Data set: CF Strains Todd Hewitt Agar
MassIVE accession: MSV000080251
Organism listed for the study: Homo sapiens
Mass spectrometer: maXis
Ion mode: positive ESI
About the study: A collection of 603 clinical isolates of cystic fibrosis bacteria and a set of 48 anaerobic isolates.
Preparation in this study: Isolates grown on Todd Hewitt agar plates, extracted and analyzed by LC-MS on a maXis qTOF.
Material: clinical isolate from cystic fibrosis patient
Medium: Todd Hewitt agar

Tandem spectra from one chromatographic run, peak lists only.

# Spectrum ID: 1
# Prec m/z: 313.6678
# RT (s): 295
n	m/z	Intensity
1	117.040	1592
2	130.124	1412
3	131.001	1570
4	149.011	1996
5	151.011	2534
6	174.834	1592
7	178.059	2288
8	185.077	1436
9	188.048	2130
10	204.994	1390
11	205.067	1503
12	206.056	2085
13	206.083	1682
14	209.093	1367
15	215.109	1390
16	223.046	2264
17	239.048	2803
18	252.090	1436
19	255.120	2288
20	267.133	1525
21	273.135	10000
22	274.135	2399

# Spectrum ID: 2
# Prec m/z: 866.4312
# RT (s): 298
n	m/z	Intensity
1	116.074	1548
2	175.034	1548
3	199.108	2585
4	221.140	2102
5	224.097	1548
6	229.151	1986
7	245.115	2842
8	251.139	1848
9	279.132	1593
10	340.176	1639
11	344.181	10000
12	376.188	2240
13	376.250	1548
14	385.175	1548
15	395.255	1548
16	495.263	2125
17	501.707	1593
18	516.309	1870
19	524.258	1755
20	525.232	1593
21	583.346	1802
22	853.131	1825

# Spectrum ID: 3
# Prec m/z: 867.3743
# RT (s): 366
n	m/z	Intensity
1	133.066	119
2	183.063	112
3	221.130	121
4	240.947	135
5	339.156	101
6	384.924	108
7	394.941	101
8	411.015	112
9	416.218	121
10	424.844	121
11	437.194	1116
12	438.202	272
13	439.202	251
14	452.808	124
15	453.167	10000
16	453.270	157
17	453.544	105
18	453.986	117
19	454.170	2443
20	455.168	2012
21	456.164	256
22	456.814	126

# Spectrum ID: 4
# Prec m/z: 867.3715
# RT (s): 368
n	m/z	Intensity
1	360.103	116
2	437.193	724
3	437.250	102
4	438.196	276
5	439.200	148
6	453.167	10000
7	453.315	122
8	454.053	120
9	454.171	2180
10	455.168	1282
11	455.235	116
12	456.173	269
13	456.967	116
14	510.883	111
15	636.992	109

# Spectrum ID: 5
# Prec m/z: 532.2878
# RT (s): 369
n	m/z	Intensity
1	107.085	250
2	112.051	176
3	116.072	192
4	118.089	428
5	119.084	918
6	133.068	171
7	135.006	181
8	135.081	366
9	162.001	179
10	176.069	195
11	303.118	237
12	339.691	200
13	376.210	208
14	395.701	168
15	417.785	168
16	423.185	173
17	435.934	184
18	437.136	187
19	437.193	10000
20	438.197	4355
21	439.197	1478
22	440.200	418

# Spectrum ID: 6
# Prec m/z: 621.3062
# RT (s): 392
n	m/z	Intensity
1	91.055	1053
2	123.115	1294
3	124.083	1075
4	135.115	1404
5	167.019	1272
6	212.157	1448
7	223.056	1360
8	247.237	1294
9	283.017	10000
10	283.940	1206
11	284.016	1272
12	339.290	1842
13	339.321	1184
14	340.300	1118
15	359.026	1206
16	367.139	1162
17	373.244	1075
18	374.981	1118
19	439.152	1031
20	550.686	1250
21	551.097	1053
22	619.391	1338

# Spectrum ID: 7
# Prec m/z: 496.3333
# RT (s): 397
n	m/z	Intensity
1	114.091	1556
2	124.854	1578
3	125.002	3005
4	137.093	1237
5	154.950	1237
6	168.084	1493
7	179.006	1407
8	184.074	10000
9	209.924	1556
10	239.241	1300
11	260.918	1343
12	263.170	1279
13	273.996	1514
14	280.111	1259
15	309.923	1279
16	329.193	1343
17	338.117	1385
18	348.022	1300
19	403.241	1940
20	425.311	1300
21	437.175	1259
22	462.017	1259

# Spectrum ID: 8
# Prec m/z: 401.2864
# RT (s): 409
n	m/z	Intensity
1	84.080	937
2	121.004	1210
3	131.000	937
4	132.999	988
5	170.077	1005
6	202.113	1721
7	205.008	1158
8	230.003	1176
9	235.916	1329
10	265.125	1124
11	287.956	1312
12	296.164	971
13	296.297	1942
14	297.301	1090
15	309.132	1090
16	311.187	1107
17	311.299	954
18	324.219	971
19	352.016	1005
20	352.949	1005
21	393.161	988
22	401.286	10000

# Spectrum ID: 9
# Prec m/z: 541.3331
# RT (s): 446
n	m/z	Intensity
1	125.094	812
2	134.999	1151
3	164.917	1185
4	171.113	829
5	190.999	981
6	193.162	1015
7	194.036	999
8	200.139	795
9	204.917	863
10	221.006	846
11	242.280	914
12	250.055	795
13	299.211	880
14	301.139	931
15	311.295	829
16	348.987	1066
17	351.934	880
18	394.010	931
19	429.376	947
20	474.150	863
21	479.019	914
22	541.336	10000

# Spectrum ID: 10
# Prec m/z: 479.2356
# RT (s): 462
n	m/z	Intensity
1	122.102	1116
2	137.065	1615
3	141.016	3420
4	142.020	1164
5	210.020	1188
6	223.095	1733
7	235.142	1235
8	236.959	1235
9	249.238	1116
10	263.125	10000
11	264.125	2067
12	301.184	1306
13	310.123	1687
14	348.185	1235
15	349.009	1259
16	349.150	1354
17	351.401	1378
18	385.246	1639
19	387.327	1116
20	432.234	1497
21	433.242	1283
22	479.241	1188

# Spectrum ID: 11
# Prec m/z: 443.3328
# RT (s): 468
n	m/z	Intensity
1	103.990	1400
2	110.071	1111
3	131.003	1466
4	164.932	1178
5	176.066	1222
6	198.962	1378
7	209.033	1155
8	278.941	1111
9	283.274	933
10	288.818	933
11	301.291	1111
12	314.091	978
13	314.282	956
14	318.908	1000
15	323.189	911
16	341.317	1289
17	342.327	978
18	346.196	1133
19	348.987	1089
20	381.317	1067
21	434.851	1067
22	443.331	10000

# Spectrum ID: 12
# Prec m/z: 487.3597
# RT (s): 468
n	m/z	Intensity
1	116.067	731
2	140.070	645
3	168.977	888
4	176.066	1017
5	206.046	587
6	231.126	1046
7	261.088	759
8	263.935	573
9	273.158	974
10	273.181	717
11	277.217	616
12	313.278	573
13	318.049	602
14	324.130	831
15	343.247	587
16	344.128	745
17	355.119	645
18	369.313	659
19	372.280	573
20	430.324	702
21	442.060	931
22	487.360	10000

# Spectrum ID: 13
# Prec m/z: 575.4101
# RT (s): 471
n	m/z	Intensity
1	111.091	894
2	112.987	1085
3	125.128	1085
4	157.028	915
5	195.012	1277
6	202.118	979
7	203.146	1107
8	223.148	1021
9	233.068	1340
10	234.174	1064
11	273.053	1277
12	288.261	872
13	289.075	979
14	297.988	1681
15	313.264	979
16	321.245	1107
17	332.907	1021
18	397.162	1000
19	431.728	1085
20	457.210	1000
21	515.239	851
22	575.414	10000

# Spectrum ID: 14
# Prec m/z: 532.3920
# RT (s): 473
n	m/z	Intensity
1	110.071	5251
2	136.069	4827
3	162.047	4320
4	216.116	5420
5	216.959	6183
6	239.149	4658
7	267.110	4151
8	268.995	3982
9	276.007	3728
10	279.051	5589
11	314.948	4066
12	319.001	4066
13	329.831	5338
14	358.883	5251
15	387.867	4489
16	409.112	4658
17	437.081	4658
18	438.195	4404
19	439.265	5251
20	439.303	6101
21	530.311	4066
22	532.391	10000

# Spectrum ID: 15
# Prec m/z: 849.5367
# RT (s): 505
n	m/z	Intensity
1	87.040	753
2	140.979	892
3	190.947	851
4	303.085	684
5	311.307	781
6	350.761	656
7	354.260	711
8	373.236	656
9	386.865	739
10	496.067	670
11	496.811	906
12	518.140	753
13	519.036	767
14	519.261	10000
15	519.607	656
16	520.267	3320
17	521.270	2036
18	547.467	781
19	549.473	670
20	550.489	948
21	585.993	711
22	807.994	809

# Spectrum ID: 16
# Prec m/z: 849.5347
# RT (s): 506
n	m/z	Intensity
1	115.074	1202
2	145.090	944
3	176.066	1266
4	186.075	987
5	210.106	1030
6	270.146	1438
7	283.096	1073
8	400.898	1052
9	494.991	1008
10	515.008	1073
11	517.253	1008
12	519.261	10000
13	520.262	4548
14	521.272	1202
15	521.334	1030
16	522.297	1353
17	523.092	1094
18	523.251	1373
19	551.502	1008
20	652.225	1030
21	809.000	1137
22	809.057	1288

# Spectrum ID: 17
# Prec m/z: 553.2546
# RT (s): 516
n	m/z	Intensity
1	119.081	978
2	128.058	931
3	134.042	1120
4	134.999	1309
5	192.031	726
6	237.103	978
7	268.818	931
8	279.123	867
9	286.212	757
10	289.162	804
11	296.329	726
12	313.204	789
13	327.204	789
14	353.268	757
15	396.096	978
16	419.183	1356
17	421.336	789
18	432.347	820
19	441.296	947
20	441.384	978
21	543.525	773
22	553.257	10000

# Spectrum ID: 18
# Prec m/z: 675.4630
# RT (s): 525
n	m/z	Intensity
1	91.064	779
2	115.072	870
3	163.000	840
4	192.022	809
5	203.128	825
6	210.054	795
7	249.241	779
8	325.283	825
9	338.231	795
10	349.949	870
11	350.211	3013
12	353.192	1005
13	355.808	765
14	381.853	779
15	387.350	854
16	431.892	779
17	459.926	959
18	469.111	825
19	513.791	989
20	549.497	854
21	605.850	825
22	675.463	10000

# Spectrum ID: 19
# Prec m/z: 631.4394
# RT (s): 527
n	m/z	Intensity
1	96.098	1028
2	115.078	767
3	162.052	1044
4	176.069	865
5	184.895	1207
6	283.260	1990
7	305.359	832
8	313.271	783
9	323.947	783
10	347.933	963
11	350.988	767
12	351.207	881
13	360.783	767
14	371.824	848
15	379.367	881
16	380.223	930
17	395.005	832
18	404.756	767
19	475.493	995
20	498.714	1044
21	572.720	783
22	631.440	10000

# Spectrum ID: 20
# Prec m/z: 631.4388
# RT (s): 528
n	m/z	Intensity
1	104.063	653
2	135.004	1829
3	184.954	856
4	197.127	856
5	200.916	696
6	237.170	696
7	257.130	798
8	258.116	682
9	269.865	653
10	283.259	1262
11	335.247	653
12	339.299	653
13	346.832	900
14	367.287	696
15	369.955	711
16	394.898	1002
17	460.275	711
18	517.560	914
19	560.469	987
20	563.395	668
21	606.349	696
22	631.442	10000

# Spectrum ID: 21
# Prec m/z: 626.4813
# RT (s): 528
n	m/z	Intensity
1	89.059	2917
2	133.083	1471
3	140.074	1131
4	162.060	1154
5	165.013	1516
6	187.112	1222
7	223.145	1357
8	281.243	1222
9	283.264	10000
10	284.267	2059
11	298.162	1312
12	313.841	1131
13	325.115	1516
14	346.780	1493
15	348.975	1222
16	349.299	1267
17	372.742	1245
18	384.834	1108
19	445.180	1471
20	492.341	1312
21	605.585	1245
22	626.475	1131

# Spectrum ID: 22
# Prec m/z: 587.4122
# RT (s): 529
n	m/z	Intensity
1	80.947	581
2	132.002	454
3	135.001	623
4	184.892	496
5	185.081	528
6	204.144	475
7	269.147	528
8	269.875	422
9	284.274	507
10	284.804	539
11	285.261	507
12	314.280	443
13	315.982	517
14	330.849	612
15	397.228	549
16	397.299	612
17	455.205	433
18	460.279	486
19	479.123	760
20	546.983	581
21	585.364	549
22	587.412	10000

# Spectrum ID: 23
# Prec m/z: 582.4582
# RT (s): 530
n	m/z	Intensity
1	79.068	1069
2	112.051	1225
3	125.105	1559
4	133.084	2874
5	184.891	779
6	210.100	1069
7	255.227	802
8	281.313	913
9	283.263	10000
10	284.268	3474
11	285.039	779
12	297.305	1537
13	334.017	1091
14	336.842	1381
15	371.268	1247
16	453.273	1113
17	465.364	824
18	475.275	1002
19	493.400	1270
20	547.001	958
21	565.492	735
22	580.462	735

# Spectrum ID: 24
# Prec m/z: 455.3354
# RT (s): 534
n	m/z	Intensity
1	95.083	1709
2	101.110	721
3	109.099	972
4	135.117	663
5	181.119	1002
6	184.946	692
7	192.182	736
8	193.198	736
9	199.103	839
10	220.977	913
11	227.025	707
12	228.231	898
13	239.047	1016
14	269.862	692
15	301.115	1119
16	323.110	810
17	343.133	884
18	358.139	692
19	367.318	1503
20	413.263	751
21	420.312	707
22	455.332	10000

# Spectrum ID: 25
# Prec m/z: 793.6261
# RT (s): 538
n	m/z	Intensity
1	81.022	1310
2	94.028	1255
3	108.045	1181
4	122.057	1144
5	136.071	1255
6	164.103	2048
7	180.101	1181
8	181.949	1384
9	191.128	1292
10	220.167	2786
11	221.174	10000
12	222.182	1421
13	236.162	6880
14	248.161	2067
15	249.167	1605
16	250.176	6309
17	251.185	2158
18	266.173	2786
19	267.177	1826
20	362.304	1550
21	382.202	1255
22	408.309	3782

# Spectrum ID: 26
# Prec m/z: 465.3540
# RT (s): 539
n	m/z	Intensity
1	89.057	1284
2	138.054	1193
3	175.086	1193
4	176.066	963
5	177.165	1354
6	186.105	1467
7	217.861	1101
8	227.178	1078
9	250.174	1490
10	255.056	1032
11	301.125	848
12	301.211	1032
13	303.250	1284
14	311.296	1169
15	322.992	1147
16	333.124	872
17	353.192	1147
18	353.222	1605
19	368.349	1055
20	427.372	1376
21	463.338	941
22	465.356	10000

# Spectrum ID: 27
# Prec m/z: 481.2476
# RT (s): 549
n	m/z	Intensity
1	123.040	666
2	162.050	892
3	172.025	575
4	235.051	1180
5	275.078	1285
6	276.096	696
7	290.025	590
8	309.129	620
9	324.911	771
10	334.192	545
11	339.292	590
12	381.294	696
13	383.164	1135
14	399.177	711
15	425.183	2981
16	426.196	756
17	434.255	983
18	447.368	696
19	467.202	726
20	478.280	862
21	479.372	575
22	481.248	10000

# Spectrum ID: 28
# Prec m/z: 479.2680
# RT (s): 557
n	m/z	Intensity
1	137.063	978
2	149.128	978
3	182.185	800
4	184.889	1222
5	197.057	978
6	235.990	622
7	251.181	1067
8	294.904	1022
9	296.209	933
10	296.914	845
11	301.118	756
12	351.129	1267
13	368.248	1533
14	441.342	667
15	477.463	533
16	479.270	10000

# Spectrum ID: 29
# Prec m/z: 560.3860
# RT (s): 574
n	m/z	Intensity
1	102.061	1329
2	123.077	1133
3	134.022	1242
4	135.009	1503
5	176.064	1525
6	184.895	1198
7	235.874	1220
8	271.112	1285
9	311.290	1285
10	329.200	1699
11	332.762	1307
12	347.143	3289
13	348.145	1133
14	385.217	1198
15	403.201	10000
16	403.267	1613
17	404.211	3269
18	459.264	2722
19	460.268	5034
20	515.325	3943
21	516.326	1460
22	560.390	1177

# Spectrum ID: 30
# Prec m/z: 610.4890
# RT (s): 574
n	m/z	Intensity
1	98.071	861
2	124.092	1132
3	171.103	878
4	201.873	1216
5	229.148	1030
6	247.171	929
7	253.152	1132
8	272.167	1115
9	283.265	963
10	298.163	929
11	304.814	861
12	311.296	10000
13	312.302	4729
14	324.793	861
15	355.064	1301
16	355.314	1047
17	398.839	1064
18	449.983	1047
19	456.373	1030
20	473.337	929
21	588.884	1047
22	607.457	1047

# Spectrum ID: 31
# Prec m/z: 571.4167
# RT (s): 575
n	m/z	Intensity
1	157.103	469
2	158.026	548
3	162.901	442
4	163.915	451
5	167.140	592
6	206.940	566
7	246.101	583
8	284.294	469
9	312.324	619
10	313.299	716
11	328.965	530
12	365.279	486
13	403.198	451
14	420.704	460
15	477.372	495
16	523.279	486
17	568.548	460
18	569.311	478
19	569.365	751
20	569.485	451
21	569.573	814
22	571.419	10000

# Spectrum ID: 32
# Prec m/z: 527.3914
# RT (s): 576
n	m/z	Intensity
1	74.965	395
2	87.042	555
3	123.035	428
4	132.986	597
5	135.089	387
6	158.969	403
7	169.096	529
8	170.960	420
9	184.896	403
10	210.123	597
11	230.151	546
12	243.123	571
13	284.265	420
14	359.161	370
15	366.302	412
16	401.237	378
17	406.366	412
18	412.468	445
19	457.274	504
20	482.236	387
21	525.429	588
22	527.391	10000

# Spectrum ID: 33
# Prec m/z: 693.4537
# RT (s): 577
n	m/z	Intensity
1	147.113	759
2	175.128	886
3	211.093	1505
4	212.203	1027
5	227.126	956
6	240.235	956
7	246.843	970
8	248.091	844
9	284.818	787
10	306.148	872
11	312.304	900
12	324.223	914
13	416.210	1013
14	417.220	773
15	437.215	2546
16	464.327	816
17	505.344	1926
18	506.359	773
19	569.380	844
20	691.456	1309
21	691.526	1646
22	693.454	10000

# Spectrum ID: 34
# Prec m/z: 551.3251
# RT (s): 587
n	m/z	Intensity
1	124.038	795
2	132.102	650
3	165.090	665
4	169.050	1026
5	172.111	723
6	190.895	737
7	194.047	665
8	217.111	968
9	241.096	751
10	266.078	708
11	310.175	708
12	333.277	693
13	336.938	693
14	402.320	896
15	413.291	853
16	443.370	795
17	451.274	939
18	501.292	665
19	506.320	708
20	518.442	679
21	532.418	954
22	551.323	10000

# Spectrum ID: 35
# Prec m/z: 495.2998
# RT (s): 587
n	m/z	Intensity
1	107.084	816
2	177.049	832
3	186.987	1040
4	192.921	816
5	205.909	912
6	206.931	944
7	208.886	816
8	257.257	832
9	258.921	896
10	272.107	848
11	284.804	800
12	311.289	800
13	339.149	928
14	354.800	768
15	362.934	1184
16	363.198	768
17	366.967	912
18	371.057	912
19	392.661	800
20	453.291	896
21	493.334	864
22	495.299	10000

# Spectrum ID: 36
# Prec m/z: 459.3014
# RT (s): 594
n	m/z	Intensity
1	80.947	834
2	107.088	1103
3	147.041	850
4	147.125	745
5	159.022	909
6	189.127	760
7	217.085	1028
8	220.215	775
9	235.051	5664
10	235.086	850
11	236.051	1385
12	273.099	715
13	291.114	9390
14	291.324	701
15	292.111	2072
16	293.117	1222
17	332.976	894
18	347.177	10000
19	348.178	999
20	415.275	701
21	415.303	775
22	457.453	701

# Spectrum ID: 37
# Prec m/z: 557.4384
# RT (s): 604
n	m/z	Intensity
1	80.951	1359
2	130.050	1197
3	133.088	1561
4	177.070	1116
5	184.892	1035
6	210.132	1177
7	216.918	974
8	218.070	1035
9	256.907	974
10	268.812	953
11	335.090	994
12	345.926	974
13	346.873	1035
14	358.310	1075
15	381.915	1177
16	401.806	1217
17	445.373	1096
18	457.346	974
19	499.424	1055
20	501.456	1055
21	515.451	1116
22	557.438	10000

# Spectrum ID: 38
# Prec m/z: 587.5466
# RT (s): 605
n	m/z	Intensity
1	90.975	890
2	149.017	997
3	155.088	747
4	175.992	908
5	179.858	1637
6	184.887	729
7	190.061	1103
8	208.949	783
9	268.822	765
10	284.812	1370
11	309.342	872
12	312.325	747
13	359.093	1228
14	364.971	783
15	379.116	978
16	431.234	1174
17	460.331	925
18	475.423	1442
19	487.141	747
20	529.194	783
21	585.440	1548
22	587.548	10000

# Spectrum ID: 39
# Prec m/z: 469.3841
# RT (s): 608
n	m/z	Intensity
1	106.146	1169
2	109.105	1307
3	123.108	1147
4	129.034	1354
5	146.915	917
6	162.819	941
7	168.794	1399
8	176.990	1445
9	177.107	1445
10	184.885	1147
11	248.069	1514
12	271.245	1490
13	277.194	1307
14	286.128	1147
15	300.236	1238
16	356.059	1490
17	407.243	1445
18	425.336	986
19	428.235	1216
20	429.312	1147
21	455.235	963
22	469.385	10000

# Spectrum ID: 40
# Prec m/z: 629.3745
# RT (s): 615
n	m/z	Intensity
1	103.036	645
2	135.002	748
3	142.938	710
4	149.090	839
5	154.078	658
6	162.047	684
7	175.039	851
8	181.047	826
9	184.887	1187
10	190.906	671
11	258.263	813
12	269.987	710
13	300.043	774
14	307.186	735
15	315.103	851
16	326.777	748
17	415.072	684
18	463.194	761
19	521.231	710
20	557.288	723
21	563.916	748
22	629.375	10000

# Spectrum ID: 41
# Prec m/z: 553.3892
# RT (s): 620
n	m/z	Intensity
1	86.933	760
2	155.118	853
3	162.914	822
4	184.887	1953
5	185.893	760
6	225.886	775
7	239.109	806
8	259.005	1070
9	282.281	899
10	300.060	837
11	327.194	790
12	339.153	915
13	344.025	790
14	397.478	1054
15	437.238	744
16	499.820	760
17	550.028	930
18	550.624	3472
19	550.882	945
20	551.387	1798
21	551.635	1426
22	553.388	10000

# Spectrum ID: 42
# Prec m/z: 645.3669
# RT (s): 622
n	m/z	Intensity
1	148.996	989
2	162.016	989
3	176.064	1044
4	181.078	1154
5	184.886	1135
6	232.879	1025
7	240.155	1154
8	242.917	952
9	246.150	1135
10	265.070	1044
11	284.777	1099
12	363.166	1923
13	391.201	1117
14	419.242	1044
15	425.131	1025
16	425.237	952
17	541.075	1062
18	601.482	1355
19	602.424	1172
20	642.392	989
21	643.274	1062
22	645.364	10000

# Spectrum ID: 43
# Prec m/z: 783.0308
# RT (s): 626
n	m/z	Intensity
1	86.909	2898
2	87.042	8950
3	117.091	8613
4	185.111	3362
5	200.120	10000
6	203.127	4453
7	204.125	2646
8	229.141	5293
9	233.170	4160
10	235.169	2646
11	250.211	3152
12	261.178	3320
13	269.725	3486
14	287.181	4370
15	287.682	2732
16	316.201	2942
17	399.053	3066
18	424.324	3362
19	452.275	2815
20	511.320	2732
21	779.507	3445
22	783.037	3992

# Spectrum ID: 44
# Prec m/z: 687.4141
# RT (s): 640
n	m/z	Intensity
1	129.049	1067
2	133.084	895
3	162.047	1085
4	175.039	999
5	176.066	1360
6	177.120	1085
7	220.962	1171
8	261.171	964
9	277.025	1033
10	310.308	878
11	347.288	964
12	355.921	912
13	377.190	1102
14	402.998	981
15	443.060	1033
16	452.275	930
17	481.811	1188
18	527.009	999
19	678.580	930
20	685.372	947
21	685.427	4338
22	687.412	10000

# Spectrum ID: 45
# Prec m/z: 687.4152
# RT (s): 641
n	m/z	Intensity
1	133.087	370
2	158.960	477
3	172.041	427
4	175.034	448
5	176.066	384
6	183.950	448
7	203.126	448
8	250.920	384
9	263.845	456
10	279.273	441
11	280.937	470
12	284.279	399
13	331.252	420
14	399.224	498
15	405.933	434
16	487.669	484
17	589.005	434
18	606.262	434
19	645.358	384
20	684.453	448
21	685.432	626
22	687.416	10000

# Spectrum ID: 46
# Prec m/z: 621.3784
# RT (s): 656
n	m/z	Intensity
1	72.083	669
2	90.951	598
3	105.005	526
4	131.036	535
5	242.280	580
6	297.992	571
7	306.807	544
8	313.181	10000
9	314.184	1534
10	315.178	839
11	316.185	1088
12	345.211	544
13	346.217	598
14	398.122	571
15	414.757	642
16	434.409	508
17	531.416	580
18	537.326	571
19	553.394	7358
20	554.395	2961
21	555.387	705
22	619.370	2498

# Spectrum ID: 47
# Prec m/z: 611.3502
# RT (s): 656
n	m/z	Intensity
1	87.046	1500
2	177.139	1053
3	177.158	947
4	244.840	1000
5	263.194	1304
6	273.185	1143
7	282.281	1554
8	283.260	1018
9	310.308	2036
10	312.741	928
11	313.181	7788
12	313.237	964
13	314.187	2339
14	315.176	2053
15	327.357	1232
16	457.067	1000
17	475.581	964
18	553.389	10000
19	553.474	1447
20	555.399	1625
21	566.578	1232
22	588.386	1036

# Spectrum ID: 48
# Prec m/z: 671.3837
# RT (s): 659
n	m/z	Intensity
1	87.050	1152
2	90.979	1028
3	125.094	950
4	139.097	1028
5	141.121	888
6	154.969	1059
7	175.034	997
8	176.068	888
9	184.884	1652
10	227.193	1121
11	281.290	1479
12	282.273	1137
13	283.291	1013
14	313.185	1090
15	330.857	903
16	339.288	934
17	356.075	1464
18	496.425	934
19	640.897	919
20	669.429	1807
21	669.575	919
22	671.381	10000

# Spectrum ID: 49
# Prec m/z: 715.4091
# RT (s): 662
n	m/z	Intensity
1	97.102	1138
2	154.085	1138
3	176.061	1119
4	184.887	1138
5	193.156	1063
6	195.005	1063
7	218.143	1026
8	260.854	1176
9	279.154	989
10	320.912	1082
11	378.284	1026
12	470.323	1008
13	471.324	1008
14	477.902	1176
15	478.789	1045
16	647.428	1138
17	669.404	10000
18	670.407	8584
19	671.408	2351
20	672.429	1119
21	684.738	1138
22	715.408	1100

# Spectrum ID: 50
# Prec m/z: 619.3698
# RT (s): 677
n	m/z	Intensity
1	135.003	2340
2	150.065	1281
3	158.026	1148
4	173.051	1346
5	176.068	2494
6	183.113	1302
7	193.124	1214
8	202.993	1192
9	204.136	1567
10	260.948	1236
11	284.812	1281
12	292.857	1214
13	329.150	1259
14	353.810	1501
15	375.152	1523
16	460.972	1458
17	465.126	1412
18	509.283	1434
19	564.478	1259
20	615.593	1412
21	616.590	3025
22	619.368	10000

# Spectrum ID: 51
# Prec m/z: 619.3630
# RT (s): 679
n	m/z	Intensity
1	130.161	1785
2	135.002	1355
3	135.039	1333
4	150.978	1097
5	162.051	1032
6	200.063	1226
7	264.278	1075
8	281.977	1248
9	328.108	1183
10	375.301	1011
11	414.214	1268
12	425.017	1183
13	573.361	1075
14	588.870	1204
15	594.406	1183
16	597.002	1398
17	605.405	1140
18	615.523	1053
19	616.578	2323
20	616.663	1333
21	617.399	1871
22	619.370	10000

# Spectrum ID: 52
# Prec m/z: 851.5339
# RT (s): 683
n	m/z	Intensity
1	87.045	2004
2	175.041	1521
3	210.187	1313
4	223.068	1475
5	228.180	1682
6	242.936	1383
7	244.164	1567
8	246.931	1383
9	355.069	10000
10	361.036	1313
11	371.098	3755
12	372.080	1428
13	373.101	2004
14	418.989	1337
15	447.118	1313
16	492.849	1383
17	540.878	1267
18	559.867	1383
19	570.914	1337
20	658.735	1521
21	812.963	1313
22	851.533	3433

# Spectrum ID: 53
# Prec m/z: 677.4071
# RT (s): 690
n	m/z	Intensity
1	82.943	1061
2	135.010	1364
3	157.122	1082
4	175.034	1082
5	176.066	1407
6	226.951	1234
7	232.976	1385
8	270.976	1104
9	342.047	1082
10	373.017	1104
11	463.128	1580
12	463.984	1537
13	486.102	1277
14	529.056	1147
15	562.928	1234
16	585.528	1407
17	623.399	1125
18	631.435	1450
19	659.443	1277
20	663.439	1407
21	674.437	1169
22	677.408	10000

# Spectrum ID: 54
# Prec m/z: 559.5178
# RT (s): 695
n	m/z	Intensity
1	135.001	1719
2	150.984	789
3	158.962	1022
4	176.065	1610
5	191.032	789
6	200.950	836
7	202.988	883
8	215.060	851
9	216.924	1006
10	226.953	1626
11	247.053	867
12	256.232	975
13	277.857	805
14	286.062	867
15	311.052	944
16	312.294	1022
17	346.796	867
18	438.108	851
19	515.320	2120
20	516.341	959
21	557.369	883
22	559.518	10000

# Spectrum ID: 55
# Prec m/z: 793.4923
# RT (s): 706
n	m/z	Intensity
1	191.032	1136
2	218.950	1400
3	222.949	1298
4	226.952	1603
5	270.976	1298
6	298.032	1339
7	301.115	1460
8	314.024	1257
9	439.165	1298
10	461.530	1136
11	493.122	1724
12	510.359	1257
13	519.987	1420
14	522.311	1177
15	530.347	1177
16	582.471	1197
17	608.410	1359
18	633.966	1420
19	663.478	1886
20	723.477	1339
21	791.518	1805
22	793.491	10000

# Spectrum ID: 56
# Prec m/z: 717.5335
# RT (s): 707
n	m/z	Intensity
1	54.025	1024
2	117.095	1315
3	130.159	1147
4	132.984	1926
5	175.040	1086
6	176.065	1055
7	185.138	1055
8	222.120	994
9	238.096	1009
10	250.288	994
11	268.819	1024
12	342.273	994
13	369.276	1009
14	418.244	1254
15	474.316	2018
16	475.322	1881
17	497.291	1040
18	530.376	3931
19	531.379	5381
20	586.439	10000
21	587.441	3042
22	588.450	1926

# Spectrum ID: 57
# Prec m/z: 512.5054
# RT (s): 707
n	m/z	Intensity
1	88.077	4050
2	135.007	3601
3	145.150	3501
4	162.047	3149
5	175.039	2949
6	176.065	8301
7	184.900	2949
8	199.005	2949
9	230.244	3250
10	256.261	4099
11	258.270	3201
12	260.990	3250
13	274.807	3401
14	283.260	10000
15	284.268	8301
16	287.177	5552
17	288.181	3149
18	297.299	2949
19	309.134	3799
20	411.283	3450
21	469.315	5049
22	469.371	4050

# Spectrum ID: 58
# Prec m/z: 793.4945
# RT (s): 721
n	m/z	Intensity
1	113.849	1561
2	135.006	1411
3	158.967	1461
4	213.059	1738
5	223.024	1613
6	226.137	1613
7	239.159	1461
8	325.026	1436
9	328.252	1990
10	367.033	1411
11	461.031	1537
12	469.272	2393
13	574.926	1385
14	591.938	1335
15	638.023	1360
16	681.475	1385
17	725.519	10000
18	725.646	1335
19	726.518	4609
20	727.518	3628
21	747.490	1436
22	793.495	5415

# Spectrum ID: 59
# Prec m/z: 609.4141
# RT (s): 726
n	m/z	Intensity
1	101.074	612
2	112.960	683
3	123.117	648
4	138.103	671
5	162.052	695
6	176.066	648
7	216.927	730
8	226.221	648
9	255.155	612
10	268.959	636
11	316.931	695
12	327.298	612
13	330.959	648
14	379.151	648
15	408.935	648
16	526.582	695
17	540.245	730
18	551.331	718
19	565.558	765
20	567.344	660
21	607.447	624
22	609.414	10000

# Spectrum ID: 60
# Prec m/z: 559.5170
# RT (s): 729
n	m/z	Intensity
1	80.948	1520
2	90.974	1603
3	106.099	968
4	135.001	1135
5	158.963	1135
6	163.021	901
7	164.037	885
8	176.069	1235
9	220.062	885
10	230.987	885
11	241.216	818
12	270.977	835
13	302.051	1052
14	361.357	952
15	388.842	918
16	394.239	785
17	473.284	835
18	474.410	835
19	485.721	835
20	515.319	868
21	557.496	1235
22	559.516	10000
